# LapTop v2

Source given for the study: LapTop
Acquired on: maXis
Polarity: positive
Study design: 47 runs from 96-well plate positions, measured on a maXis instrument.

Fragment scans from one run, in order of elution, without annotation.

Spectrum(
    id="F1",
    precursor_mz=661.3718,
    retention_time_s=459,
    ms2=[(659.7975, 8), (659.4632, 100), (548.3799, 8), (542.4081, 14), (541.4053, 12), (512.2539, 7), (439.2216, 7), (382.0659, 7), (361.2561, 8), (353.2297, 7), (317.1718, 10), (287.1463, 9), (277.1530, 7), (142.9373, 12)]
)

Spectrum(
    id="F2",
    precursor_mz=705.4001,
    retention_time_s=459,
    ms2=[(703.4941, 68), (702.5089, 20), (702.4865, 31), (702.4749, 21), (701.4817, 29), (679.4451, 25), (664.4342, 19), (586.4412, 50), (585.4292, 100), (541.4306, 25), (449.3277, 19), (401.2257, 23), (309.1324, 23), (239.0922, 32)]
)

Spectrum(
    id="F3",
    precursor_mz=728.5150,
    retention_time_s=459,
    ms2=[(726.5745, 100), (726.4970, 79), (726.4896, 69), (726.1565, 54), (725.4780, 69), (725.4177, 53), (705.8319, 71), (664.9426, 60), (664.4344, 60), (661.3405, 60), (484.3681, 50), (483.3793, 55), (469.2430, 60), (267.1574, 51)]
)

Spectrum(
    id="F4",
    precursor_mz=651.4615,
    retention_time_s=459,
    ms2=[(649.9161, 17), (649.4219, 100), (648.9203, 14), (648.4623, 20), (648.4512, 24), (598.4017, 12), (594.7055, 11), (393.1876, 20), (339.1795, 15), (225.1270, 12), (209.0815, 12), (191.1825, 13), (169.1270, 11), (124.0810, 15)]
)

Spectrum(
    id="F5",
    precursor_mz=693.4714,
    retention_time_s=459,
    ms2=[(691.4661, 39), (690.4567, 17), (689.4642, 13), (506.3502, 47), (505.3503, 100), (483.3732, 14), (438.2165, 24), (437.2137, 51), (435.2296, 14), (227.1278, 15), (212.0961, 16), (211.0953, 56), (171.0986, 18), (125.0957, 32)]
)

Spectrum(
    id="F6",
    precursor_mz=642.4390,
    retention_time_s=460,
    ms2=[(640.5767, 86), (640.4376, 100), (639.8940, 83), (639.4472, 98), (632.6535, 52), (606.8915, 57), (573.3657, 62), (525.3533, 57), (439.7392, 57), (389.2521, 53), (383.3383, 87), (319.1751, 56), (318.1768, 83), (317.1688, 72)]
)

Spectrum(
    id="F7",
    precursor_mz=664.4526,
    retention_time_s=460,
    ms2=[(662.9368, 29), (662.4690, 28), (662.4307, 52), (662.3620, 49), (661.4548, 65), (661.3570, 100), (647.4470, 12), (626.4863, 12), (425.3305, 12), (351.2140, 14), (329.2606, 12), (211.0987, 14), (203.0584, 12), (151.1096, 15)]
)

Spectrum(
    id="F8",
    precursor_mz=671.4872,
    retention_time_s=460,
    ms2=[(669.4623, 42), (668.5087, 40), (667.4942, 31), (642.9292, 41), (642.4141, 89), (417.2282, 36), (415.2343, 56), (401.2319, 37), (398.2307, 33), (227.1265, 89), (189.1107, 35), (171.0998, 96), (125.0956, 100), (109.1030, 31)]
)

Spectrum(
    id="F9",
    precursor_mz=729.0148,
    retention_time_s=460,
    ms2=[(727.4775, 100), (726.9695, 16), (726.7071, 14), (726.4724, 30), (726.2167, 14), (725.8250, 31), (725.5814, 17), (725.5070, 24), (725.4773, 23), (712.4624, 17), (664.9193, 17), (664.4437, 14), (647.4672, 16), (329.2405, 21)]
)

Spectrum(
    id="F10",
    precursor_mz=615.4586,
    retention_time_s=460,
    ms2=[(613.4171, 100), (548.3625, 33), (500.3430, 32), (415.2848, 45), (319.2522, 31), (317.1717, 43), (261.1144, 31), (215.2016, 36), (211.0977, 46), (181.1925, 35), (151.1414, 34), (137.1358, 33), (121.0999, 31), (97.0684, 32)]
)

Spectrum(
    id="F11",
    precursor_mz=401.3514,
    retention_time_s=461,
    ms2=[(383.3279, 100), (365.3207, 62), (175.1146, 77), (159.1180, 42), (157.0992, 69), (147.1179, 49), (145.1017, 81), (143.0816, 38), (121.1013, 34), (119.0854, 40), (109.1030, 36), (107.0847, 68), (105.0711, 37), (95.0848, 46)]
)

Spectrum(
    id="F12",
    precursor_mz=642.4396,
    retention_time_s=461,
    ms2=[(639.4390, 70), (632.0732, 20), (586.4305, 21), (574.3721, 24), (573.3677, 22), (415.2757, 23), (395.3132, 19), (389.1958, 40), (349.2720, 22), (317.1738, 100), (315.1571, 23), (200.1782, 20), (131.9735, 20), (95.0880, 21)]
)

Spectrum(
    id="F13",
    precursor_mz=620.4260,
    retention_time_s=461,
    ms2=[(618.5949, 23), (618.4395, 78), (618.3382, 32), (617.4357, 100), (617.3262, 30), (606.8961, 23), (606.6365, 23), (487.3287, 24), (463.8726, 23), (415.2761, 60), (337.2030, 26), (197.1204, 22), (177.1412, 22), (176.0920, 21)]
)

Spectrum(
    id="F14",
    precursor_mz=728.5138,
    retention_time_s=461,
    ms2=[(726.9647, 45), (726.6085, 36), (726.4722, 64), (726.4025, 35), (726.1415, 100), (725.8102, 45), (725.5790, 37), (725.4836, 95), (724.5023, 35), (617.3759, 35), (447.2478, 39), (330.2472, 38), (329.2436, 69), (306.1642, 39)]
)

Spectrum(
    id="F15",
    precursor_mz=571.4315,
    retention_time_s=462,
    ms2=[(569.4037, 49), (537.2569, 58), (477.2536, 46), (474.7676, 50), (357.1992, 49), (317.1850, 67), (289.1115, 50), (233.0740, 100), (228.1867, 47), (184.1273, 51), (179.1025, 57), (175.8467, 49), (165.0528, 45), (150.1358, 49)]
)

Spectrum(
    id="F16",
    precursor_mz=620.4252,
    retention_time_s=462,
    ms2=[(618.9204, 35), (618.4601, 46), (618.4135, 29), (617.9014, 21), (617.4407, 100), (463.3246, 19), (450.3104, 18), (449.3066, 19), (347.2273, 30), (340.3524, 18), (291.1561, 21), (203.0753, 19), (193.1149, 23), (189.1696, 19)]
)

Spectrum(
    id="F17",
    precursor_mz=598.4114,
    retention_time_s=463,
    ms2=[(596.4329, 42), (595.8928, 45), (595.7098, 22), (595.4254, 100), (584.6180, 23), (529.0469, 27), (437.9435, 27), (409.3439, 31), (401.2306, 36), (341.2007, 29), (227.2085, 22), (183.1033, 23), (173.0913, 28), (166.0947, 31)]
)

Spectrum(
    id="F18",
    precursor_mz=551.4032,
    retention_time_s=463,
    ms2=[(549.3753, 100), (528.2925, 10), (416.2784, 9), (415.2861, 11), (397.2745, 12), (376.9523, 10), (341.2972, 16), (307.1767, 10), (211.0951, 25), (209.0791, 17), (193.0817, 9), (187.1864, 9), (185.9559, 10), (142.1171, 9)]
)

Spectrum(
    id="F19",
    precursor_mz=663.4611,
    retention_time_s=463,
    ms2=[(663.4677, 100), (661.4583, 46), (661.4360, 22), (660.4540, 16), (643.4745, 13), (598.3868, 25), (505.3508, 20), (477.3629, 19), (409.2102, 19), (407.2458, 18), (351.2103, 18), (314.2748, 14), (211.0941, 28), (209.0780, 29)]
)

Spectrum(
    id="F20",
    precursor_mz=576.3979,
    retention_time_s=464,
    ms2=[(574.5172, 15), (574.3762, 58), (573.3753, 100), (507.3660, 35), (389.3082, 12), (367.3371, 13), (347.2422, 12), (341.3036, 16), (322.1781, 14), (321.1581, 16), (251.1256, 16), (233.1125, 15), (233.0736, 25), (133.0815, 12)]
)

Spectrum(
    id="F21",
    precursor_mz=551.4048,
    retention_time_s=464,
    ms2=[(549.3749, 100), (534.9134, 7), (487.2954, 9), (341.3127, 11), (327.2357, 7), (267.1133, 8), (213.0976, 12), (211.1184, 7), (211.0924, 16), (209.1103, 8), (203.9804, 7), (197.1196, 6), (129.9889, 6), (125.1002, 6)]
)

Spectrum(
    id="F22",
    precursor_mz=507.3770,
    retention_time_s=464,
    ms2=[(505.3521, 100), (469.3152, 21), (437.3196, 18), (378.2740, 16), (313.2685, 16), (250.1548, 17), (209.9624, 18), (203.9889, 18), (197.1288, 17), (177.0936, 16), (153.0888, 17), (137.0589, 18), (125.0643, 17), (111.0790, 17)]
)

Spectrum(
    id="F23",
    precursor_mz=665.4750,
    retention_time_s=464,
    ms2=[(663.4716, 100), (662.5097, 23), (662.4549, 54), (506.3570, 22), (505.3424, 31), (478.3627, 22), (477.3477, 24), (455.3661, 27), (410.2255, 24), (409.2193, 53), (351.1806, 27), (211.0958, 30), (209.0777, 21), (171.1048, 22)]
)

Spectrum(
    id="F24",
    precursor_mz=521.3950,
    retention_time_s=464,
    ms2=[(519.3625, 100), (517.2712, 25), (451.3492, 23), (429.9197, 24), (390.1900, 29), (374.6779, 27), (313.2797, 35), (216.1098, 24), (210.1151, 26), (209.1138, 41), (199.9673, 25), (186.8384, 22), (164.0987, 25), (135.0733, 25)]
)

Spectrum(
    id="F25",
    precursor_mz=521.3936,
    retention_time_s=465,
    ms2=[(519.3685, 100), (518.3835, 18), (455.3522, 23), (454.3918, 21), (408.0345, 20), (361.3151, 19), (313.2761, 38), (265.1412, 27), (228.1026, 19), (209.1168, 87), (184.8882, 24), (132.0580, 21), (124.0899, 21), (123.1215, 22)]
)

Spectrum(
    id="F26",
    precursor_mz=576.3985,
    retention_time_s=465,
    ms2=[(574.3812, 69), (573.6094, 24), (573.3800, 100), (555.5383, 23), (544.5504, 29), (538.1652, 24), (507.3886, 23), (321.1677, 27), (320.1565, 25), (317.1772, 27), (297.2046, 29), (234.0911, 21), (233.0725, 69), (149.1360, 23)]
)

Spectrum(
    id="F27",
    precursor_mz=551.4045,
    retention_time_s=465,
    ms2=[(549.3741, 100), (506.8492, 24), (493.3304, 21), (447.2900, 22), (445.2755, 22), (421.4145, 21), (377.2149, 23), (367.3236, 32), (313.1967, 23), (287.1570, 26), (272.1601, 23), (253.1832, 20), (168.0735, 22), (145.0983, 21)]
)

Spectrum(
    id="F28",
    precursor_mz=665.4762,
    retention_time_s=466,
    ms2=[(663.4767, 100), (662.9216, 14), (662.4413, 45), (661.4536, 14), (650.6663, 15), (598.8720, 14), (519.3672, 16), (507.3572, 20), (477.3531, 31), (455.3707, 24), (409.2169, 22), (407.2300, 18), (211.0900, 20), (193.0872, 19)]
)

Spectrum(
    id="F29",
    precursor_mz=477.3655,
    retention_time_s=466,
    ms2=[(475.3793, 87), (474.3749, 81), (409.3250, 70), (365.2684, 83), (287.1503, 81), (274.1222, 89), (219.8501, 70), (219.1548, 100), (191.1220, 70), (182.9392, 81), (171.0696, 83), (170.1682, 80), (107.0851, 81), (97.0605, 93)]
)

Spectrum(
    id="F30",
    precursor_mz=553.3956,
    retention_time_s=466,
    ms2=[(551.7463, 11), (551.3889, 100), (551.3263, 15), (551.0334, 10), (550.3802, 24), (545.4152, 10), (540.5850, 10), (519.4237, 12), (498.4582, 10), (443.2687, 10), (415.2819, 15), (243.1273, 11), (195.1484, 10), (169.0473, 10)]
)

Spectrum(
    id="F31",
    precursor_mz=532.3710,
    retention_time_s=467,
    ms2=[(530.4189, 90), (530.3521, 100), (529.4034, 76), (506.1239, 52), (495.3153, 51), (493.3787, 52), (466.3340, 52), (417.8213, 51), (363.7988, 55), (277.1396, 57), (249.1075, 85), (195.1008, 53), (149.1383, 52), (102.0725, 55)]
)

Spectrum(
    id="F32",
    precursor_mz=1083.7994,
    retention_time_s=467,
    ms2=[(1081.7587, 100), (1081.6853, 88), (1081.6387, 71), (1079.7388, 70), (1079.6815, 70), (1064.9694, 64), (1034.6609, 66), (998.9424, 60), (611.3422, 58), (590.4186, 58), (533.3824, 75), (391.2312, 66), (299.1171, 62), (226.9545, 57)]
)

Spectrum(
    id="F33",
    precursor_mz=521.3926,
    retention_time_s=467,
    ms2=[(519.3652, 100), (518.3499, 13), (459.3604, 12), (453.3423, 12), (341.3161, 12), (321.2447, 14), (318.2471, 11), (313.2817, 11), (311.2687, 12), (243.1526, 14), (184.8997, 12), (177.0908, 15), (149.0970, 13), (117.0550, 13)]
)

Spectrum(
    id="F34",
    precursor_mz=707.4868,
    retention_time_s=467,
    ms2=[(705.4742, 100), (704.4804, 39), (703.4990, 39), (687.4345, 31), (666.4869, 24), (533.3661, 28), (521.3649, 25), (519.3651, 28), (423.1837, 31), (353.1887, 24), (227.1271, 24), (211.0917, 24), (158.9655, 30), (125.0961, 38)]
)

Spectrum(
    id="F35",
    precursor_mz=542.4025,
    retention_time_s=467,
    ms2=[(542.4016, 60), (540.8550, 42), (539.3892, 89), (510.8757, 34), (510.8403, 60), (510.3502, 64), (477.3894, 34), (427.3034, 61), (371.2326, 38), (370.2601, 43), (317.1758, 100), (227.8142, 32), (173.1507, 52), (159.1210, 31)]
)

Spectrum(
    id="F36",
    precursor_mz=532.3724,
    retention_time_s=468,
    ms2=[(530.3878, 85), (530.3423, 100), (529.3829, 71), (508.2426, 82), (449.3066, 99), (298.2958, 69), (290.1843, 74), (286.1840, 69), (279.1543, 70), (277.1410, 87), (251.1234, 83), (167.0747, 63), (126.1028, 68), (86.9435, 69)]
)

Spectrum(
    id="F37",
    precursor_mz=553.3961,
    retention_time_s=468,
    ms2=[(551.6030, 21), (551.3908, 100), (550.6973, 12), (550.6382, 27), (550.6125, 17), (550.3766, 36), (494.3867, 12), (487.3010, 13), (350.2502, 11), (301.1403, 13), (270.0809, 13), (243.0814, 12), (242.1274, 13), (221.8153, 12)]
)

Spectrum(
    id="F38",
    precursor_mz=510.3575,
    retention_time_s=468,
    ms2=[(508.3679, 83), (507.4021, 41), (507.3622, 37), (468.3480, 88), (467.3485, 100), (444.2961, 30), (443.3050, 29), (441.3416, 21), (441.2498, 22), (351.7665, 22), (297.2149, 21), (195.1263, 20), (165.0962, 23), (133.0861, 24)]
)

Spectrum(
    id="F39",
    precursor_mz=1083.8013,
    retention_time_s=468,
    ms2=[(1081.7549, 100), (1079.7749, 47), (1079.7213, 36), (926.7529, 37), (675.4337, 40), (469.9226, 45), (455.2400, 41), (413.2746, 33), (277.1829, 36), (233.0821, 37), (226.9459, 37), (209.1246, 38), (163.0432, 37), (150.9996, 34)]
)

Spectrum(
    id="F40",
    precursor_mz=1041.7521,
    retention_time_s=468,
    ms2=[(1039.7065, 100), (1038.6692, 52), (1037.7598, 47), (995.2319, 31), (655.4656, 32), (634.8860, 36), (522.4081, 31), (495.2979, 32), (441.1871, 31), (420.3171, 31), (413.2723, 33), (352.8975, 32), (283.0103, 30), (226.9573, 48)]
)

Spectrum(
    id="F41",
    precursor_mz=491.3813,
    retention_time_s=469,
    ms2=[(489.3320, 61), (488.7990, 10), (488.4003, 10), (488.3423, 14), (416.2743, 10), (285.1454, 10), (249.9063, 11), (235.1303, 14), (234.1154, 15), (233.1133, 100), (207.2052, 9), (155.0415, 11), (131.0794, 9), (125.0932, 10)]
)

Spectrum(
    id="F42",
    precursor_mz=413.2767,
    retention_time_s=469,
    ms2=[(411.3431, 31), (392.7634, 13), (301.1411, 100), (275.0385, 13), (229.1371, 12), (205.1210, 11), (189.0162, 28), (173.0051, 19), (171.0035, 13), (148.1106, 12), (135.1150, 13), (126.0002, 11), (105.8786, 14), (92.0565, 12)]
)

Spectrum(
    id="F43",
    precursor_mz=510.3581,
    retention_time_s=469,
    ms2=[(508.3643, 10), (507.3671, 17), (472.3099, 8), (469.3526, 8), (468.3478, 32), (467.3467, 100), (462.2682, 6), (459.9281, 6), (443.3222, 16), (427.1001, 6), (255.1395, 6), (226.9689, 7), (223.1324, 7), (121.1021, 7)]
)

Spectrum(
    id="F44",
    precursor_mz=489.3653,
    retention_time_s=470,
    ms2=[(487.3533, 5), (380.2609, 4), (379.2570, 5), (347.1238, 4), (235.1267, 5), (234.1182, 13), (233.1160, 100), (123.1128, 4), (102.1289, 4), (91.0594, 4)]
)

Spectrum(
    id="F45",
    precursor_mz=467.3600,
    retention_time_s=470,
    ms2=[(467.3535, 100), (465.3557, 6), (433.4856, 8), (429.3098, 9), (423.2211, 6), (402.2789, 6), (297.1877, 6), (225.0316, 6), (183.1169, 6), (175.1592, 7), (163.0814, 6), (111.1167, 7), (106.0096, 6), (95.0842, 7)]
)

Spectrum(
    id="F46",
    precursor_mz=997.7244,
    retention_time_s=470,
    ms2=[(994.6406, 49), (993.6609, 49), (605.4080, 40), (552.3796, 27), (551.3664, 28), (534.3717, 46), (533.3824, 56), (490.3385, 40), (469.3592, 33), (468.3539, 38), (467.3480, 100), (429.2910, 27), (383.3353, 48), (233.1269, 29)]
)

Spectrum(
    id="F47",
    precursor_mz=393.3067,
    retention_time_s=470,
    ms2=[(323.1549, 7), (305.2187, 5), (191.0040, 4), (178.1671, 6), (151.0287, 4), (150.0266, 12), (149.0231, 100), (148.9152, 5), (144.0965, 5), (122.0264, 5), (121.0289, 21), (109.8730, 4), (105.0555, 6), (49.0281, 5)]
)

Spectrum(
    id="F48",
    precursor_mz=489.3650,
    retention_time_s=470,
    ms2=[(487.3693, 9), (471.4280, 5), (380.2720, 6), (249.1479, 6), (234.1598, 12), (234.1171, 12), (233.1134, 100), (231.2064, 5), (194.1995, 5), (169.9296, 6), (162.1074, 7), (160.1713, 5), (131.0475, 7), (124.0721, 5)]
)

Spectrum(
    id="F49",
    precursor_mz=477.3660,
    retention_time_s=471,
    ms2=[(475.7817, 98), (473.2865, 89), (434.3633, 81), (430.2534, 91), (413.2676, 85), (370.8344, 85), (355.7459, 89), (277.9745, 92), (224.1671, 100), (193.0886, 85), (191.1077, 100), (146.0724, 85), (99.0573, 83), (55.9739, 79)]
)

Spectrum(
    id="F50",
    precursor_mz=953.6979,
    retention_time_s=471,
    ms2=[(951.6620, 37), (951.6230, 55), (950.7232, 42), (950.6725, 32), (950.6343, 41), (949.6214, 54), (611.3874, 39), (491.3629, 68), (489.3517, 88), (480.3660, 37), (429.2975, 49), (421.3263, 32), (233.1149, 100), (226.9499, 31)]
)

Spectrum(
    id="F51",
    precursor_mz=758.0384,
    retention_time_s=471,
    ms2=[(756.5023, 100), (755.5498, 44), (755.5117, 60), (755.4827, 56), (754.4575, 29), (740.4658, 28), (738.2300, 35), (734.8110, 32), (535.4005, 30), (489.3564, 40), (413.2557, 39), (366.1424, 32), (365.1407, 42), (279.1495, 29)]
)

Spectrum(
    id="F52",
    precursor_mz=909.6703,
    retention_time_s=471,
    ms2=[(907.6142, 100), (906.7181, 46), (905.6333, 86), (886.2604, 41), (874.5825, 43), (871.1773, 38), (792.2003, 41), (675.4902, 38), (447.3413, 54), (445.2415, 49), (344.2231, 46), (339.2105, 41), (226.9509, 62), (217.1086, 42)]
)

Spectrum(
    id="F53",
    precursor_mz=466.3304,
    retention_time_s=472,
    ms2=[(464.3452, 100), (463.3275, 100), (435.6906, 61), (338.7200, 49), (316.0267, 52), (306.2927, 54), (305.1662, 52), (278.8406, 63), (237.1465, 48), (196.1331, 52), (163.0786, 51), (149.1262, 51), (109.1009, 51), (109.0644, 53)]
)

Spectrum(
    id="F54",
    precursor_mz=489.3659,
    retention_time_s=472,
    ms2=[(487.3758, 31), (487.3163, 19), (375.2282, 11), (373.2778, 10), (291.1945, 10), (235.1785, 10), (235.1310, 11), (234.1153, 28), (233.1161, 100), (231.1399, 11), (191.1494, 10), (181.8031, 10), (144.0820, 11), (82.0630, 11)]
)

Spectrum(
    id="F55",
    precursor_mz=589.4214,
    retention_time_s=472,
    ms2=[(587.4324, 31), (535.2303, 14), (421.2837, 13), (379.3209, 12), (377.3023, 14), (335.1802, 25), (333.8087, 12), (333.1670, 100), (331.1467, 24), (315.1564, 23), (261.1393, 12), (247.0942, 12), (149.0558, 12), (47.9576, 11)]
)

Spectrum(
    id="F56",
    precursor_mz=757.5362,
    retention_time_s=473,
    ms2=[(756.0358, 78), (755.9614, 51), (755.4975, 77), (754.8324, 42), (753.5078, 44), (740.7261, 41), (740.2390, 41), (708.9521, 41), (689.4457, 42), (687.4533, 46), (645.4042, 41), (503.2973, 48), (366.1441, 61), (365.1393, 100)]
)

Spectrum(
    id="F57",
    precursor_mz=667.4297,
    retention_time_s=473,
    ms2=[(665.4930, 94), (664.6237, 15), (664.4858, 18), (663.4694, 28), (622.4094, 12), (621.3973, 17), (601.4335, 24), (600.4305, 52), (599.4298, 100), (359.2298, 11), (353.2293, 21), (267.1215, 14), (249.1083, 18), (157.0034, 11)]
)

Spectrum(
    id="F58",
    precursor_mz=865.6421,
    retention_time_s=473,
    ms2=[(863.6793, 34), (863.5743, 100), (862.5759, 33), (840.2006, 38), (722.4759, 33), (605.3586, 36), (573.3445, 33), (490.3139, 34), (477.3598, 67), (349.1939, 42), (307.1531, 44), (247.0568, 32), (226.9439, 39), (226.1276, 33)]
)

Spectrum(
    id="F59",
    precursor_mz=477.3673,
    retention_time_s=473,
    ms2=[(475.4133, 67), (475.2442, 48), (474.3705, 45), (462.3575, 100), (444.7950, 46), (412.2390, 45), (356.7520, 48), (345.8908, 44), (271.0917, 52), (266.1118, 45), (244.1056, 43), (229.2513, 57), (157.0857, 61), (107.0954, 76)]
)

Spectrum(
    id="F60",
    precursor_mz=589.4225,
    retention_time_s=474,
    ms2=[(587.8776, 20), (587.3948, 61), (586.4289, 25), (555.4399, 24), (425.2277, 22), (419.2765, 21), (403.2683, 21), (333.1664, 100), (331.1581, 52), (244.0217, 20), (233.1167, 24), (233.0669, 20), (184.8874, 27), (81.9118, 19)]
)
